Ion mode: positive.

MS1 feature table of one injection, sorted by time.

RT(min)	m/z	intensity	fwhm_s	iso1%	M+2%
3.25	353.091	1.6e1	2	-	-
3.25	177.058	1.4e1	4	-	-
3.25	158.007	1.2e1	7	-	-
3.26	115.966	1.6e1	16	-	-
3.26	295.167	1.6e1	2	-	-
3.26	169.978	1.0e1	4	-	-
3.26	186.959	4.1e1	8	-	-
3.26	302.128	1.5e1	3	-	-
3.29	562.255	3.9e1	3	-	-
3.32	374.228	1.3e1	3	-	-
3.32	100.508	1.0e1	8	-	-
3.34	171.994	1.0e1	3	-	-
3.35	139.025	1.0e1	4	-	-
3.37	114.971	1.8e1	10	-	-
3.38	599.167	4.3e1	5	-	-
3.39	128.952	4.7e1	6	-	-
3.40	111.984	1.3e1	3	-	-
3.41	111.021	3.2e1	37	-	-
3.43	158.004	1.2e1	6	-	-
3.44	115.966	1.4e1	8	-	-
3.44	102.093	1.0e1	4	-	-
3.44	110.021	1.0e1	6	-	-
3.45	147.049	1.7e1	5	-	-
3.47	112.018	1.3e1	6	-	-
3.47	159.967	1.3e1	4	-	-
3.47	100.512	9.1e0	7	-	-
3.48	787.229	2.9e1	4	-	-
3.48	117.938	1.4e1	7	-	-
3.48	112.960	1.7e1	10	-	-
3.54	141.961	4.2e1	15	-	-
3.54	612.160	2.1e1	4	-	-
3.54	145.930	1.5e1	6	-	-
3.55	169.980	1.5e1	6	-	-
3.57	457.114	2.5e1	5	-	-
3.58	436.174	2.8e1	4	-	-
3.58	279.142	2.1e1	3	-	-
3.58	112.014	1.4e1	5	-	-
3.59	377.188	1.1e1	6	-	-
3.61	186.958	4.3e1	14	-	-
3.61	169.975	1.2e1	6	-	-
3.62	635.063	3.5e1	3	-	-
3.62	634.562	1.5e1	3	-	-
3.62	619.121	1.0e1	2	-	-
3.63	613.143	4.9e1	3	-	-
3.63	1215.220	4.6e1	2	-	-
3.63	579.128	4.3e1	3	-	-
3.63	607.603	4.1e1	2	44	-
3.63	186.962	4.1e1	19	-	-
3.63	680.066	3.0e1	3	-	-
3.63	597.149	2.1e1	3	-	-
3.63	924.625	1.7e1	3	-	-
3.64	583.513	2.4e1	3	-	-
3.64	338.544	2.2e1	5	-	-
3.64	158.006	1.6e1	3	-	-
3.64	427.168	1.0e1	2	-	-
3.64	130.159	1.4e1	4	-	-
3.64	143.958	1.2e1	4	-	-
3.68	110.017	1.2e1	6	-	-
3.69	727.215	1.7e1	3	-	-
3.69	391.104	1.2e1	4	-	-
3.69	728.207	1.1e1	4	-	-
3.69	129.956	1.0e1	5	-	-
3.70	467.124	5.1e1	3	-	-
3.70	145.938	1.3e1	8	-	-
3.70	444.213	1.4e1	3	-	-
3.70	100.509	1.0e1	11	-	-
3.70	114.968	9.6e0	6	-	-
3.71	616.270	1.1e1	4	-	-
3.72	115.967	1.6e1	12	-	-
3.73	263.137	9.1e0	5	-	-
3.75	110.022	1.1e1	19	-	-
3.77	158.004	1.3e1	7	-	-
3.77	139.022	1.2e1	6	-	-
3.78	111.988	1.5e1	5	-	-
3.78	145.933	1.4e1	6	-	-
3.81	547.582	1.4e1	4	-	-
3.81	597.148	5.1e1	5	48	-
3.81	338.550	3.9e1	6	-	-
3.81	1164.295	2.7e1	2	-	-
3.81	1214.715	1.8e1	3	-	-
3.81	1215.697	1.1e1	5	-	-
3.81	685.068	1.0e1	4	-	-
3.82	683.076	2.9e1	4	-	-
3.82	924.133	2.8e1	3	89	-
3.82	675.096	2.6e1	4	-	-
3.82	318.040	2.5e1	7	-	-
3.82	1219.215	2.1e1	3	-	-
3.82	1763.432	2.1e1	3	-	-
3.82	611.137	1.6e1	3	-	-
3.82	154.996	1.1e1	3	-	-
3.83	1185.275	3.0e1	4	-	-
3.83	461.110	1.7e1	3	-	-
3.83	733.047	1.0e1	4	-	-
3.84	339.056	1.8e1	7	-	-
3.85	177.058	2.1e1	4	-	-
3.85	156.964	9.1e0	3	-	-
3.86	727.208	3.2e1	3	-	-
3.86	431.274	1.4e1	4	-	-
3.86	679.052	1.2e1	4	-	-
3.86	158.008	9.1e0	6	-	-
